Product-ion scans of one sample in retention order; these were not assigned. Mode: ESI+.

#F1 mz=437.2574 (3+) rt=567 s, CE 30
**+ ≤ 10 %** 103.075 109.057 117.091 129.054 147.065 168.107 175.096 243.151
**++ 10–30 %** 102.067 124.081 131.070 146.094 155.099 199.126 221.138
**+++ 30–70 %** 103.039 177.112
**++++ > 70 %** 133.086

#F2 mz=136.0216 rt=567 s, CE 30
**++ 10–30 %** 61.063 121.058 126.851
**+++ 30–70 %** 67.994
**++++ > 70 %** 136.021

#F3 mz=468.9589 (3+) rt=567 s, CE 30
**+ ≤ 10 %** 109.057 155.099 191.091 243.152
**++ 10–30 %** 102.068 124.081 131.070 147.065 175.097 199.125 221.139 344.170 345.143 451.605 451.939
**+++ 30–70 %** 103.039 177.112
**++++ > 70 %** 133.086

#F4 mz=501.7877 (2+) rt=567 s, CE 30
**+ ≤ 10 %** 73.065 80.055 103.075 117.091 124.081 131.070 147.065 155.099 199.125 219.087 243.152
**++ 10–30 %** 103.039 177.112 221.139
**+++ 30–70 %** 87.044 133.086
**++++ > 70 %** 73.029 89.060

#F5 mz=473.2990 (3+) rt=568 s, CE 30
**+ ≤ 10 %** 103.039 117.091 131.070 134.089 146.094 207.639 229.651 251.665 265.164 283.175
**++ 10–30 %** 102.068 124.081 155.099 199.125 221.139 243.152
**+++ 30–70 %** 177.112
**++++ > 70 %** 133.086

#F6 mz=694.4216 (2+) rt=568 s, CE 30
**+ ≤ 10 %** 102.067 117.091 199.126 273.677 686.409
**++ 10–30 %** 131.070 147.065 191.092 221.138 229.652 251.665 676.905 677.404 685.909
**+++ 30–70 %** 177.112
**++++ > 70 %** 103.039 133.086 694.422

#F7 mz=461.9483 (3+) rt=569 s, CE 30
**+ ≤ 10 %** 117.091 131.070 134.089 146.094 164.104 168.107 178.115 221.640 239.150 243.152 283.176
**++ 10–30 %** 124.081 155.099 199.125 221.138
**+++ 30–70 %** 102.068 177.112
**++++ > 70 %** 133.086

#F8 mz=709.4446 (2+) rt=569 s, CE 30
**+ ≤ 10 %** 117.091 124.081 131.070 175.096 199.125 243.151 273.678 1048.647 1136.707
**++ 10–30 %** 102.067 221.138 229.651 251.665 701.434
**+++ 30–70 %** 177.112 700.932 709.446
**++++ > 70 %** 133.086

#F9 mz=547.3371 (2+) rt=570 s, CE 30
**+ ≤ 10 %** 80.055 102.067 117.091 205.107 207.639 229.652 243.151 251.665 516.314 525.330 538.824
**++ 10–30 %** 87.044 177.112 221.139 524.827 547.338
**+++ 30–70 %** 133.086
**++++ > 70 %** 89.060

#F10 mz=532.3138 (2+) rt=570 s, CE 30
**+ ≤ 10 %** 80.055 102.068 103.075 191.092 221.138 509.804
**++ 10–30 %** 131.070 147.065 177.112 205.107 243.649 514.795 515.296
**+++ 30–70 %** 87.044 133.086 532.318
**++++ > 70 %** 89.060 103.039

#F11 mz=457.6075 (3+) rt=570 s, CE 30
**+ ≤ 10 %** 109.057 129.055 146.094 153.083 265.164 441.308
**++ 10–30 %** 102.068 117.091 124.081 131.070 155.099 175.097 199.125 221.138 243.152
**+++ 30–70 %** 103.039 177.112
**++++ > 70 %** 133.086

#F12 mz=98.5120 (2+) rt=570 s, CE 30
**+ ≤ 10 %** 53.039 56.050 57.935 81.429
**++ 10–30 %** 55.055 70.066 71.050 79.055 87.004 113.964 131.974
**++++ > 70 %** 81.070

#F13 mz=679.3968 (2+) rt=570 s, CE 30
**+ ≤ 10 %** 117.091 175.097 191.091 229.652 235.117 258.654 280.668 662.381 671.390
**++ 10–30 %** 131.070 147.065 177.112 221.138 661.880 670.886
**+++ 30–70 %** 679.399
**++++ > 70 %** 103.039 133.086

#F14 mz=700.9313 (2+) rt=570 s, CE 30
**+ ≤ 10 %** 103.039 117.091 124.081 131.070 155.099 175.097 207.639 251.665 273.678 283.175 1048.642
**++ 10–30 %** 102.068 199.125 221.139 229.652 243.152
**+++ 30–70 %** 177.112
**++++ > 70 %** 133.086

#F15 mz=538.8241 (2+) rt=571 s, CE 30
**+ ≤ 10 %** 80.055 102.068 117.091 131.070 155.099 199.126 205.107 207.639 229.651 243.150 243.651 510.323 510.826
**++ 10–30 %** 87.044 177.112 221.138
**+++ 30–70 %** 133.086
**++++ > 70 %** 89.060

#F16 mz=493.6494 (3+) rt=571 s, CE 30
**+ ≤ 10 %** 103.039 131.070 164.105 229.652 251.665 265.165 273.678 467.624 482.298 482.634
**++ 10–30 %** 102.068 124.081 155.099 199.125 243.152
**+++ 30–70 %** 177.112 221.139
**++++ > 70 %** 133.086

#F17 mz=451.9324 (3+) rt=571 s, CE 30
**+ ≤ 10 %** 109.057 129.055 134.089 147.065 168.107 175.097 243.151 283.175
**++ 10–30 %** 102.068 124.081 131.070 146.094 155.099 199.125 221.139
**+++ 30–70 %** 103.039 177.112
**++++ > 70 %** 133.086

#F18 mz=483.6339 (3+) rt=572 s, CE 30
**+ ≤ 10 %** 109.057 155.099 191.092 229.652 251.665
**++ 10–30 %** 102.068 124.081 131.070 147.065 175.097 199.125 221.139 243.152 466.281 466.615
**+++ 30–70 %** 103.039 177.112
**++++ > 70 %** 133.086

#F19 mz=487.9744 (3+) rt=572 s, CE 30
**+ ≤ 10 %** 103.039 117.091 131.070 134.089 155.099 251.665 265.165 283.177 700.927 709.450
**++ 10–30 %** 102.068 124.081 199.125 221.139 229.652 243.151
**+++ 30–70 %** 177.112
**++++ > 70 %** 133.086

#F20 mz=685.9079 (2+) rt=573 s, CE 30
**+ ≤ 10 %** 102.067 113.060 175.096 191.091 199.125 229.652 235.118 236.641 243.152 251.665 258.655
**++ 10–30 %** 117.091 131.070 147.065 221.139
**+++ 30–70 %** 177.112
**++++ > 70 %** 103.039 133.086

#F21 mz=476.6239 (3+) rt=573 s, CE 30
**+ ≤ 10 %** 103.039 117.091 131.070 134.089 146.094 164.104 168.107 175.097 199.627 243.152 283.176
**++ 10–30 %** 102.068 124.081 155.099 199.125 221.139
**+++ 30–70 %** 177.112
**++++ > 70 %** 133.086

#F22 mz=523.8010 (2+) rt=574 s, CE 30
**+ ≤ 10 %** 73.065 80.055 102.067 103.075 117.091 131.070 175.060 199.125 205.107 219.087 221.139 243.152
**++ 10–30 %** 87.044 103.039 177.112
**+++ 30–70 %** 133.086
**++++ > 70 %** 73.029 89.060

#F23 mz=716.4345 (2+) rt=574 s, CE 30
**+ ≤ 10 %** 102.068 175.096 229.651
**++ 10–30 %** 117.091 131.070 147.065 191.091 221.139 251.665 273.678 698.917 699.416 707.922 708.424
**+++ 30–70 %** 177.112
**++++ > 70 %** 103.039 133.086 716.435

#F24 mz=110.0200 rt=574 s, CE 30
**++ 10–30 %** 79.508
**+++ 30–70 %** 68.209
**++++ > 70 %** 68.213 97.424

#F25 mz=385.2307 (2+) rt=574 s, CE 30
**+ ≤ 10 %** 59.050 74.032 80.055 87.044 97.424 102.068 177.112 205.108 340.711 348.722 362.720 385.227 752.425
**++ 10–30 %** 67.880 89.060 133.086 340.209
**++++ > 70 %** 73.029

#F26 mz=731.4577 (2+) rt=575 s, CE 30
**+ ≤ 10 %** 102.068 117.091 124.081 131.070 207.639 243.151 265.164 283.175 723.949
**++ 10–30 %** 221.139 229.652 251.665 273.678 723.447
**+++ 30–70 %** 177.112 722.946
**++++ > 70 %** 133.086 731.459

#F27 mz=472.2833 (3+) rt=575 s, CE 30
**+ ≤ 10 %** 109.057 117.091 129.055 146.094 147.065 175.097 243.152 265.165 283.174
**++ 10–30 %** 102.068 124.081 131.070 155.099 199.125 221.139
**+++ 30–70 %** 103.039 177.112
**++++ > 70 %** 133.086

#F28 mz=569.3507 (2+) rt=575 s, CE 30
**+ ≤ 10 %** 102.068 117.091 124.081 199.126 229.652 251.665 273.678 538.325
**++ 10–30 %** 80.055 87.044 177.112 205.107 221.138 546.840 560.839 569.354
**++++ > 70 %** 89.060 133.086

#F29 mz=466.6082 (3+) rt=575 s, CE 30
**+ ≤ 10 %** 103.075 109.057 129.055 153.084 175.097 190.120 243.152 343.165
**++ 10–30 %** 102.068 124.081 131.070 146.094 155.099 199.125 221.139
**+++ 30–70 %** 103.039 177.112
**++++ > 70 %** 133.086

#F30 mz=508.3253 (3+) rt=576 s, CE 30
**+ ≤ 10 %** 131.070 146.094 207.639 265.165 273.678 285.516 482.299 482.634 496.974
**++ 10–30 %** 124.081 155.099 199.125 229.652 243.151 251.665
**+++ 30–70 %** 177.112 221.139
**++++ > 70 %** 133.086

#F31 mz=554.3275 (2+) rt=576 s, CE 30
**+ ≤ 10 %** 97.424 103.075 109.057 117.091 191.091 243.650 265.662 537.310
**++ 10–30 %** 131.070 147.065 177.112 205.107 536.809
**+++ 30–70 %** 87.044 133.086 554.328
**++++ > 70 %** 89.060 103.039

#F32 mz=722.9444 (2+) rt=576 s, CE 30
**+ ≤ 10 %** 102.068 103.039 117.091 124.081 131.070 155.099 175.097 207.639 243.151 251.665 265.166 273.677 283.175
**++ 10–30 %** 199.125 221.138 229.652
**+++ 30–70 %** 177.112
**++++ > 70 %** 133.086

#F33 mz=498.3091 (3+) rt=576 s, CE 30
**+ ≤ 10 %** 109.057 129.055 131.070 155.099 243.152 273.678 481.291 486.964 487.294
**++ 10–30 %** 124.081 147.065 175.096 199.125 221.139 480.955
**+++ 30–70 %** 103.039 177.112
**++++ > 70 %** 133.086

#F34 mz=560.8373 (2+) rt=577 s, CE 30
**+ ≤ 10 %** 80.055 97.425 101.060 102.068 117.091 124.080 131.070 199.126 205.107 229.652 243.151 243.651 251.665
**++ 10–30 %** 87.044 177.112 221.139
**+++ 30–70 %** 133.086
**++++ > 70 %** 89.060

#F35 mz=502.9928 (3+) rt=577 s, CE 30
**+ ≤ 10 %** 117.091 131.070 146.094 155.099 207.639 221.640 251.665 265.165 283.176 722.946 731.456
**++ 10–30 %** 124.081 199.125 221.139 229.652 243.152
**+++ 30–70 %** 177.112
**++++ > 70 %** 133.086

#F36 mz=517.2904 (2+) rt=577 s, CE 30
**+ ≤ 10 %** 73.065 80.055 90.063 97.424 103.075 131.070 147.065 175.097 221.138 229.652 494.782 517.294
**++ 10–30 %** 177.112
**+++ 30–70 %** 87.044 103.039 133.086
**++++ > 70 %** 73.029 89.060

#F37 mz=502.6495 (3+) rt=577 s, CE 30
**+ ≤ 10 %** 117.091 131.070 134.089 146.094 175.097 207.639 251.665 283.175 722.947
**++ 10–30 %** 124.081 155.099 199.125 221.139 229.652 243.152 265.165
**+++ 30–70 %** 177.112
**++++ > 70 %** 133.086

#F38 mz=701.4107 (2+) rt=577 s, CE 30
**+ ≤ 10 %** 102.068 103.075 117.091 175.097 191.091 221.139 235.118 258.655 280.669 683.890
**++ 10–30 %** 131.070 147.065 177.112 692.899 693.400
**+++ 30–70 %** 133.086 701.412
**++++ > 70 %** 103.039

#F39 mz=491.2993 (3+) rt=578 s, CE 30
**+ ≤ 10 %** 103.039 111.073 117.091 131.070 134.089 146.094 164.105 168.107 239.149 243.152 283.175
**++ 10–30 %** 124.081 155.099 199.125 221.139
**+++ 30–70 %** 102.068 177.112
**++++ > 70 %** 133.086

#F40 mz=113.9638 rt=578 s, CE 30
**++ 10–30 %** 54.402 57.452 64.217 72.785 86.781 102.777 103.643 105.863
**+++ 30–70 %** 67.941
**++++ > 70 %** 67.945 97.426

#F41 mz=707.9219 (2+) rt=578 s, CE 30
**+ ≤ 10 %** 102.068 103.075 117.091 175.097 191.091 199.125 207.639 229.652 235.119 236.642 251.665 258.655
**++ 10–30 %** 131.070 147.065 221.139
**+++ 30–70 %** 177.112
**++++ > 70 %** 103.039 133.086

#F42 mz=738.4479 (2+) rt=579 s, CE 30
**+ ≤ 10 %** 102.067 117.091 175.096 191.092 207.639 229.652 251.665
**++ 10–30 %** 131.070 147.065 221.138 720.933 721.425 729.934 730.435
**+++ 30–70 %** 177.112
**++++ > 70 %** 103.039 133.086 738.449

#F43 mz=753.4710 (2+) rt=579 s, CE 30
**+ ≤ 10 %** 117.091 124.080 131.070 155.099 175.097 199.125 243.152 251.665 273.678 295.691 745.961
**++ 10–30 %** 221.139 229.652 745.460
**+++ 30–70 %** 177.112 744.958
**++++ > 70 %** 133.086 753.472

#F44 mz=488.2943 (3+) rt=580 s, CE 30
**+ ≤ 10 %** 117.091 129.054 155.099 175.097 191.091 229.652 243.149 243.173 476.616
**++ 10–30 %** 102.068 124.081 131.070 147.065 199.126 221.139
**+++ 30–70 %** 177.112
**++++ > 70 %** 103.039 133.086

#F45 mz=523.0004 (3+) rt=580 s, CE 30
**+ ≤ 10 %** 117.091 131.070 146.094 175.097 207.639 265.165 283.175 496.976 511.652
**++ 10–30 %** 124.081 155.099 199.126 221.139 229.652 243.152 251.665
**+++ 30–70 %** 177.112
**++++ > 70 %** 133.086

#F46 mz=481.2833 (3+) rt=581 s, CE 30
**+ ≤ 10 %** 109.057 117.091 129.055 134.089 164.104 175.096 243.151 283.176
**++ 10–30 %** 124.081 131.070 146.094 155.099 199.125 221.139
**+++ 30–70 %** 102.068 103.039 177.112
**++++ > 70 %** 133.086

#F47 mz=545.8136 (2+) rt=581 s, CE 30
**+ ≤ 10 %** 80.055 90.063 102.068 117.091 124.081 131.070 175.097 199.126 205.107 219.086 229.652 243.151
**++ 10–30 %** 177.112 221.139
**+++ 30–70 %** 87.044 103.039 133.086
**++++ > 70 %** 89.060

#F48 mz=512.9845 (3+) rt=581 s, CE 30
**+ ≤ 10 %** 124.081 155.099 175.097 191.092 229.652 251.665 265.165 501.307 501.638
**++ 10–30 %** 131.070 147.066 199.125 221.139 243.152 495.631 495.966
**+++ 30–70 %** 177.112
**++++ > 70 %** 133.086

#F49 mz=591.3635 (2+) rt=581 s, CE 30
**+ ≤ 10 %** 102.068 124.081 205.107 229.652 243.152 251.665 314.104 344.169 466.232 583.354
**++ 10–30 %** 87.044 177.112 221.139 568.855 582.852
**+++ 30–70 %** 133.086
**++++ > 70 %** 89.060 343.166

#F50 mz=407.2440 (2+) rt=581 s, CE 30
**+ ≤ 10 %** 74.032 80.055 87.044 102.068 117.054 177.112 199.125 205.108 221.139 362.724 370.737 384.734 407.244 796.451
**++ 10–30 %** 89.060 133.086 362.222
**++++ > 70 %** 73.029

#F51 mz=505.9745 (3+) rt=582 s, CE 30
**+ ≤ 10 %** 117.091 131.070 134.089 164.105 168.107 177.614 199.627 243.153 251.091 265.166 283.175
**++ 10–30 %** 124.081 146.094 155.099 199.125 221.139
**+++ 30–70 %** 177.112
**++++ > 70 %** 133.086

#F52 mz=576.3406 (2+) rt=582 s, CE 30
**+ ≤ 10 %** 117.091 175.096 191.092 265.662 553.829 559.322
**++ 10–30 %** 131.070 147.065 177.112 205.107 221.139 243.649 558.822
**+++ 30–70 %** 87.044 133.086 576.341
**++++ > 70 %** 89.060 103.039

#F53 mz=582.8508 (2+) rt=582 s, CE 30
**+ ≤ 10 %** 102.068 117.055 117.091 124.081 131.070 134.089 155.099 199.125 205.107 229.652 243.151 243.650 251.665
**++ 10–30 %** 87.044 177.112 221.139
**+++ 30–70 %** 133.086
**++++ > 70 %** 89.060

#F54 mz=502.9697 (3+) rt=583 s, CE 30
**+ ≤ 10 %** 129.054 155.099 175.097 175.133 191.091 229.652 243.152 265.165 485.333 491.292
**++ 10–30 %** 117.091 124.081 131.070 147.065 199.125 221.139
**+++ 30–70 %** 177.112
**++++ > 70 %** 133.086

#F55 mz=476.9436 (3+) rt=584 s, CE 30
**+ ≤ 10 %** 109.057 146.094 155.099 168.107 191.092 206.115 235.118
**++ 10–30 %** 102.067 103.075 124.081 131.071 147.065 175.097 199.126 221.139
**+++ 30–70 %** 177.112
**++++ > 70 %** 103.039 133.086

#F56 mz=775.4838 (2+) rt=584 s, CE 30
**+ ≤ 10 %** 117.091 124.081 131.070 155.099 175.096 199.125 207.639 243.152 273.678 283.175
**++ 10–30 %** 221.139 229.652 251.665
**+++ 30–70 %** 177.112 766.972 767.473
**++++ > 70 %** 133.086 775.485

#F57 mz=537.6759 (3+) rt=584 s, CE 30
**+ ≤ 10 %** 131.070 146.094 207.639 273.678 511.650 526.325 532.002 532.339
**++ 10–30 %** 124.081 155.099 199.125 229.652 243.152 251.665 265.165
**+++ 30–70 %** 177.112 221.139
**++++ > 70 %** 133.086

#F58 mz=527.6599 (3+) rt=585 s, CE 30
**+ ≤ 10 %** 117.091 124.081 129.055 146.094 155.099 175.096 191.091 251.665
**++ 10–30 %** 131.070 147.065 199.125 221.139 243.152 510.307 515.982 516.316
**+++ 30–70 %** 177.112
**++++ > 70 %** 133.086

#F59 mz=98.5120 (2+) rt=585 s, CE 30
**+ ≤ 10 %** 53.039 56.050 56.655 57.034 88.709 97.009 98.512 138.814
**++ 10–30 %** 55.055 57.935 70.066 71.050 72.938 87.004 113.963 131.974
**+++ 30–70 %** 79.055
**++++ > 70 %** 81.070

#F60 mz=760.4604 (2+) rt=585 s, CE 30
**+ ≤ 10 %** 113.060 117.091 124.081 147.065 175.097 199.126 229.652 235.118 236.641 251.665 273.678
**++ 10–30 %** 131.070 221.139 752.451
**+++ 30–70 %** 177.112 751.949
**++++ > 70 %** 133.086 760.462

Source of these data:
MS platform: Thermo Scientific Q Exactive Plus
